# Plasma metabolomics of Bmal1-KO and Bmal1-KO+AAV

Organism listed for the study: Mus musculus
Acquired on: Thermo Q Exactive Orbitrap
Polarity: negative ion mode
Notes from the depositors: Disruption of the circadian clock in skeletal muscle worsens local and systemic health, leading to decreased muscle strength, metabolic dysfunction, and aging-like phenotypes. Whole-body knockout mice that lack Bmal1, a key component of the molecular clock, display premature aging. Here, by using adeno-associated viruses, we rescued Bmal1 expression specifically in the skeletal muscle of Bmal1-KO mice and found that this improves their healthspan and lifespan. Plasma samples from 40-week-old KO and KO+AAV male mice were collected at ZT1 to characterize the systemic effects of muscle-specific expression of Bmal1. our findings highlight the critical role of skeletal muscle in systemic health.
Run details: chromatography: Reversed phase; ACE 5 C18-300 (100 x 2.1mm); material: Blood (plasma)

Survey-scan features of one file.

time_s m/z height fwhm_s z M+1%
46 154.062 1.4e7 2 1 7
46 119.035 9.4e6 1 1 4
46 104.035 8.2e5 2 - -
46 124.007 3.0e7 2 - -
46 118.051 6.1e6 1 - -
46 460.647 2.0e6 3 - -
46 576.564 1.8e6 3 - -
46 518.606 1.8e6 2 - -
46 578.561 1.6e6 4 - -
46 298.114 1.4e6 1 - -
46 516.608 1.2e6 1 - -
46 500.634 1.1e6 1 - -
46 594.535 1.1e6 3 - -
46 212.020 9.9e5 2 - -
46 580.558 9.3e5 3 - -
46 826.368 8.9e5 3 - -
46 562.586 8.8e5 4 - -
46 534.580 8.5e5 3 - -
46 810.395 8.1e5 1 - -
46 344.730 2.1e6 4 - -
46 384.717 2.0e6 1 - -
46 400.691 1.8e6 2 - -
46 444.673 1.7e6 1 - -
46 402.688 1.7e6 2 - -
46 442.676 1.7e6 1 - -
46 458.650 1.7e6 3 - -
46 502.632 1.5e6 1 - -
46 446.670 1.2e6 1 - -
46 520.603 1.2e6 1 - -
46 462.644 1.2e6 3 - -
46 476.621 9.9e5 3 - -
47 328.756 3.3e6 4 - -
47 342.733 2.6e6 5 - -
47 386.714 2.0e6 1 - -
47 340.735 1.2e6 4 - -
47 504.629 1.2e6 1 - -
47 388.711 1.1e6 1 - -
47 382.720 1.0e6 1 - -
47 404.685 1.0e6 2 - -
47 326.759 4.3e6 4 - -
47 324.762 2.3e6 6 - -
47 330.753 1.6e6 4 - -
47 346.727 1.0e6 5 - -
47 355.841 1.0e6 2 - -
47 415.796 8.7e5 2 - -
47 150.886 1.7e7 6 - -
47 152.883 1.6e7 6 - -
47 80.974 4.7e6 4 - -
47 299.880 1.5e6 2 - -
47 126.003 1.4e6 2 - -
47 112.896 1.4e6 5 - -
47 373.812 8.1e5 2 - -
47 145.062 1.7e7 3 1 6
47 181.966 9.7e6 2 1 2
47 168.857 4.0e6 3 - -
47 166.860 3.7e6 3 - -
47 203.020 3.4e6 2 1 5
47 239.924 2.1e6 2 - -
47 170.855 1.6e6 3 - -
47 357.838 1.6e6 2 - -
47 297.882 1.6e6 2 - -
47 262.975 1.2e6 2 - -
47 320.935 1.0e6 2 - -
47 304.071 9.2e5 2 - -
47 325.124 9.1e5 3 - -
47 110.899 6.5e6 5 - -
47 241.921 1.5e6 2 - -
47 318.937 9.9e5 2 - -
47 213.017 6.0e6 4 1 8
47 223.045 3.8e6 3 1 8
47 177.040 2.1e6 3 - -
47 175.024 1.9e6 3 - -
47 147.030 9.5e5 4 - -
47 221.029 8.8e5 2 - -
47 155.011 8.2e5 2 - -
47 159.030 8.0e5 3 - -
48 108.902 9.2e6 5 - -
48 247.023 1.2e6 3 - -
48 195.051 4.0e6 3 - -
48 260.979 3.9e6 3 1 8
48 193.035 2.1e6 3 - -
48 215.032 9.2e8 4 1 7
48 258.982 2.7e6 4 - -
48 82.971 2.3e6 4 - -
48 78.918 1.1e6 4 - -
48 124.991 5.8e6 4 - -
48 197.022 1.5e6 2 - -
48 117.019 8.1e5 3 - -
48 80.916 1.2e6 4 - -
49 367.104 2.2e7 3 1 14
49 366.108 5.5e6 3 - -
49 241.029 1.5e6 3 - -
49 294.068 1.3e6 2 - -
49 152.996 1.4e6 4 - -
50 165.040 2.7e6 4 - -
50 146.046 1.7e6 3 - -
50 91.003 1.3e6 1 - -
50 292.072 3.6e6 3 1 9
50 257.054 3.2e6 3 1 20
50 242.079 1.6e6 3 - -
50 119.947 1.6e6 3 - -
50 242.051 2.1e6 3 1 7
50 203.067 1.9e6 4 1 8
50 139.984 1.4e6 2 - -
50 323.078 1.4e6 2 1 11
51 163.024 2.7e6 5 - -
51 210.065 2.2e6 3 1 8
51 232.046 2.7e6 3 - -
51 256.059 1.4e6 6 - -
51 290.005 1.1e6 3 1 8
51 135.030 2.1e7 3 1 5
51 174.088 1.6e7 3 1 7
51 131.082 2.6e6 3 1 6
51 192.988 1.4e6 3 1 7
51 234.044 8.4e5 3 - -
52 306.968 8.9e5 2 - -
52 126.905 3.7e7 3 - -
52 214.997 3.9e6 2 1 6
52 161.009 2.3e6 3 1 5
52 185.022 1.3e6 3 1 7
52 197.808 1.3e6 5 - -
52 160.842 9.9e5 3 - -
52 195.811 9.5e5 6 - -
53 157.036 5.9e7 3 1 4
53 193.013 6.5e6 3 1 5
53 114.031 1.5e6 3 - -
53 272.953 1.4e6 3 - -
53 274.951 9.3e5 3 - -
53 162.839 8.9e5 5 - -
53 158.033 8.2e5 3 - -
53 129.019 3.0e6 4 - -
54 191.019 4.4e6 4 1 7
54 152.002 8.7e5 3 - -
54 199.038 4.4e7 3 1 7
54 209.066 4.6e6 3 1 8
54 102.956 1.9e6 8 - -
55 162.978 1.2e6 3 - -
55 105.019 6.4e6 3 1 4
56 91.003 2.0e6 7 - -
56 75.008 1.2e6 3 - -
56 187.047 8.9e5 2 1 6
57 357.028 1.6e6 2 1 11
57 414.987 9.7e5 2 1 13
57 408.979 9.5e5 2 1 16
57 269.054 3.7e6 2 1 10
57 393.005 2.5e6 2 1 12
57 351.020 1.8e6 3 1 11
57 649.119 1.6e6 2 1 24
57 233.077 1.0e6 2 1 9
57 671.100 8.7e5 2 1 25
57 371.023 8.3e5 3 1 13
57 149.045 5.9e6 4 1 6
57 88.987 3.2e6 11 - -
57 217.082 1.1e6 2 1 6
58 329.038 2.7e6 14 1 11
58 313.065 2.6e7 13 1 11
58 643.110 8.2e5 11 1 27
58 627.137 3.3e6 12 - -
58 215.067 6.1e6 3 1 9
58 444.135 9.1e5 3 - -
58 133.992 8.9e5 2 - -
58 130.062 3.1e6 3 1 5
58 88.040 1.7e6 3 - -
58 166.038 1.0e6 2 - -
59 736.225 9.7e5 3 1 34
59 91.003 2.3e6 3 - -
59 316.044 1.4e6 4 1 21
59 344.997 1.3e6 4 - -
59 201.088 1.1e6 7 1 6
60 291.083 5.6e8 8 1 11
60 315.041 1.3e7 4 - -
60 343.994 9.1e6 4 - -
60 621.129 1.5e6 10 1 25
60 273.073 9.6e5 9 - -
60 605.155 1.4e7 9 1 24
60 583.173 3.3e6 7 1 22
60 628.140 8.1e5 11 - -
61 335.047 1.0e7 5 1 12
62 352.995 9.9e5 4 1 15
62 196.074 8.3e5 3 1 6
62 119.035 3.9e7 3 1 4
62 247.062 3.1e6 2 1 8
62 226.996 2.5e6 3 1 7
62 744.279 1.1e6 3 1 30
62 452.187 1.4e6 3 - -
63 166.018 9.8e6 3 1 4
63 389.050 1.6e6 9 - -
63 291.597 8.9e5 2 - -
63 163.025 8.3e5 6 - -
63 458.108 3.9e6 3 1 17
63 919.227 1.7e6 8 1 37
63 897.246 8.4e5 7 1 39
64 87.008 1.2e7 6 - -
65 247.093 9.6e5 6 1 12
66 196.028 1.9e6 3 1 6
67 231.941 1.1e6 3 - -
67 173.056 9.9e5 3 1 8
70 190.973 9.8e5 3 - -
71 133.014 5.6e7 5 1 4
71 115.003 8.8e6 5 1 5
71 92.927 3.7e6 1 - -
71 94.925 2.4e6 1 - -
71 102.956 1.7e6 10 - -
72 215.032 1.3e7 3 1 7
72 144.030 1.8e6 6 1 6
72 146.046 7.5e6 2 1 6
72 196.072 3.1e6 2 1 9
72 160.025 1.6e6 3 1 6
72 149.045 8.7e5 2 1 7
72 116.071 7.6e6 3 1 6
72 184.059 2.1e6 4 1 7
73 191.019 3.5e6 3 1 7
73 264.057 1.8e6 3 1 11
73 125.018 4.7e6 3 - -
73 228.081 4.3e6 3 1 12
73 169.007 1.1e6 3 1 7
74 152.986 2.2e6 3 1 4
74 293.049 1.0e6 2 1 10
74 112.985 4.8e7 3 1 2
74 88.987 3.8e6 18 1 2
74 163.061 1.5e6 3 1 7
75 119.035 9.2e6 3 1 4
75 103.003 1.7e6 3 1 4
76 94.925 2.4e6 1 - -
77 155.010 5.3e6 3 1 6
77 111.020 2.4e6 3 - -
78 197.022 8.5e5 2 - -
78 203.103 2.0e6 2 1 10
78 116.035 7.9e6 4 1 5
78 146.082 2.2e6 4 1 7
78 228.048 1.1e6 4 - -
79 175.024 5.4e6 2 1 9
79 87.008 3.1e6 5 - -
79 89.024 7.1e8 5 - -
79 91.028 4.3e6 5 - -
79 96.960 1.1e6 38 - -
80 90.027 2.3e7 5 - -
80 201.038 3.1e7 6 1 7
80 146.983 1.2e7 1 - -
80 187.041 1.1e7 5 1 6
80 269.087 5.8e6 4 1 10
80 215.032 4.6e6 1 - -
80 148.980 3.6e6 1 - -
80 186.045 2.5e6 5 - -
80 217.011 2.2e6 6 1 6
80 125.001 1.7e6 4 - -
80 217.029 1.5e6 1 - -
80 258.996 9.2e5 1 - -
80 269.025 9.2e5 5 - -
80 313.051 9.2e5 5 1 7
81 88.936 1.0e6 2 - -
82 89.111 1.2e6 2 - -
82 243.059 1.2e6 2 1 10
82 221.077 1.0e6 2 1 9
82 131.046 4.8e6 2 1 4
82 88.040 1.5e6 2 - -
82 224.023 1.1e6 2 1 10
83 116.071 2.1e6 3 1 5
83 145.014 1.3e7 8 1 6
83 278.124 5.1e6 2 1 12
83 188.092 1.9e6 2 1 9
84 101.024 3.2e6 8 1 5
84 257.027 1.2e6 8 1 9
86 254.981 1.7e7 4 1 7
86 187.108 1.5e6 3 1 8
87 187.072 3.4e6 3 1 8
89 187.042 1.8e6 1 1 5
89 157.011 3.5e6 19 - -
91 215.032 2.2e6 4 - -
92 328.106 1.1e6 3 1 14
92 111.020 1.2e7 3 1 4
92 260.057 2.2e6 4 1 9
92 278.124 9.5e5 4 1 14
92 148.044 3.1e7 3 1 5
92 281.054 5.3e6 3 1 10
92 216.031 3.5e6 4 - -
92 180.033 8.4e5 3 1 5
92 319.076 8.1e5 3 1 11
92 220.028 7.9e5 3 1 15
93 394.128 2.7e6 3 1 17
93 133.050 1.8e6 4 1 6
93 245.077 2.3e6 3 1 10
93 335.109 8.2e5 4 1 15
94 175.072 4.1e6 3 1 7
94 132.066 9.6e5 3 1 5
96 174.040 8.0e5 4 1 6
96 92.927 9.1e5 1 - -
97 243.062 1.4e7 3 1 10
101 147.030 2.7e6 3 1 5
103 133.050 2.3e6 4 1 6
104 131.035 2.5e6 4 1 5
106 173.056 3.8e6 4 1 6
106 242.078 4.3e6 3 1 10
106 288.083 1.6e6 3 1 11
108 129.019 2.3e6 4 1 5
108 346.055 8.8e5 3 1 12
110 203.997 8.5e5 3 1 6
115 160.061 1.5e6 4 1 7
115 103.040 1.1e6 3 1 4
117 174.956 8.5e5 23 1 3
118 196.022 1.7e6 3 1 7
119 128.035 3.1e7 3 1 5
119 318.045 1.3e6 3 1 13
121 357.030 9.1e6 4 1 12
121 167.021 1.5e8 4 1 6
121 335.049 6.1e7 3 1 12
121 168.018 1.7e6 4 - -
123 235.008 2.1e6 6 - -
124 191.019 7.5e6 4 1 7
126 130.051 2.4e6 6 1 5
127 151.007 4.1e6 4 1 4
128 174.956 7.9e5 14 - -
129 137.035 8.3e5 3 1 6
135 115.003 3.6e6 4 1 5
138 229.069 6.8e6 3 1 9
139 171.027 7.0e6 6 1 5
139 103.040 8.2e7 4 1 5
140 265.092 2.3e6 3 1 13
142 547.328 8.2e5 5 1 28
142 130.087 1.1e7 5 1 6
143 198.074 2.9e6 5 1 7
143 272.088 9.7e5 4 1 11
144 188.056 1.4e6 5 1 7
146 130.051 4.8e6 4 1 5
147 229.069 1.7e6 3 1 9
147 121.044 8.3e6 3 1 4
149 249.007 9.5e5 8 1 10
150 117.019 1.1e8 4 1 5
150 257.027 8.1e6 4 1 9
150 73.029 3.9e6 5 - -
150 99.008 1.6e6 4 1 5
150 185.006 9.7e5 6 - -
150 88.988 4.1e6 280 - -
152 243.048 2.5e6 3 1 9
153 103.040 5.0e7 4 1 5
154 229.069 3.4e6 3 1 8
155 171.027 4.0e6 4 1 6
157 130.087 2.5e7 7 1 6
157 198.074 5.2e6 9 - -
158 547.328 1.3e6 7 1 29
158 185.056 1.7e6 4 1 7
165 189.040 7.8e6 4 1 8
171 188.002 4.8e6 4 1 6
176 292.140 9.4e5 6 1 14
185 279.038 4.2e6 4 1 10
186 289.067 1.1e7 5 1 12
186 333.093 2.0e6 5 - -
186 243.062 2.9e7 5 1 10
186 311.049 1.9e6 5 1 12
186 174.956 1.1e6 51 - -
187 179.056 8.4e5 1 1 7
191 285.061 2.0e6 5 1 14
192 92.927 1.2e6 1 - -
192 102.956 8.4e5 1 - -
194 292.140 1.5e6 6 1 13
195 215.032 8.3e5 1 - -
196 161.045 1.7e6 5 1 7
198 115.040 5.4e6 11 1 5
210 265.092 8.4e5 5 1 11
215 248.053 4.1e6 10 - -
215 215.032 1.5e6 1 - -
215 238.025 1.3e6 7 1 10
215 92.927 9.5e5 2 - -
216 292.140 1.0e6 6 1 15
217 186.086 4.7e6 5 1 3
217 389.142 1.1e6 6 1 15
217 180.066 7.9e7 5 1 10
217 383.122 1.0e7 6 1 21
217 361.140 1.2e6 4 1 20
221 263.023 9.2e5 4 - -
247 145.050 8.1e5 10 - -
248 92.927 9.9e5 1 - -
249 268.800 8.8e5 1 - -
249 215.032 5.0e6 1 1 7
249 92.927 4.6e6 1 - -
249 94.925 3.0e6 1 - -
249 102.956 2.7e6 1 1 1
249 179.056 2.6e6 1 1 7
249 343.994 1.1e6 1 1 15
249 225.061 8.8e5 1 1 8
267 117.055 2.4e6 6 1 6
279 212.054 1.5e6 7 1 8
280 144.066 1.2e7 7 1 7
291 142.051 8.2e5 6 1 7
292 273.072 3.7e6 7 1 11
292 227.067 3.6e6 7 - -
307 131.035 2.0e6 6 1 5
316 102.956 8.0e5 1 - -
321 117.055 4.0e6 7 1 6
345 117.055 9.7e5 7 1 6
351 235.082 1.0e6 6 1 10
355 202.072 9.8e5 4 1 9
356 182.046 3.7e6 4 1 9
361 117.055 1.1e6 8 1 6
365 267.073 1.6e6 3 1 11
366 245.114 8.6e5 3 1 10
375 117.055 2.5e7 4 1 6
375 185.043 2.4e6 5 1 7
375 257.100 1.9e6 3 1 11
377 176.038 2.1e6 4 1 7
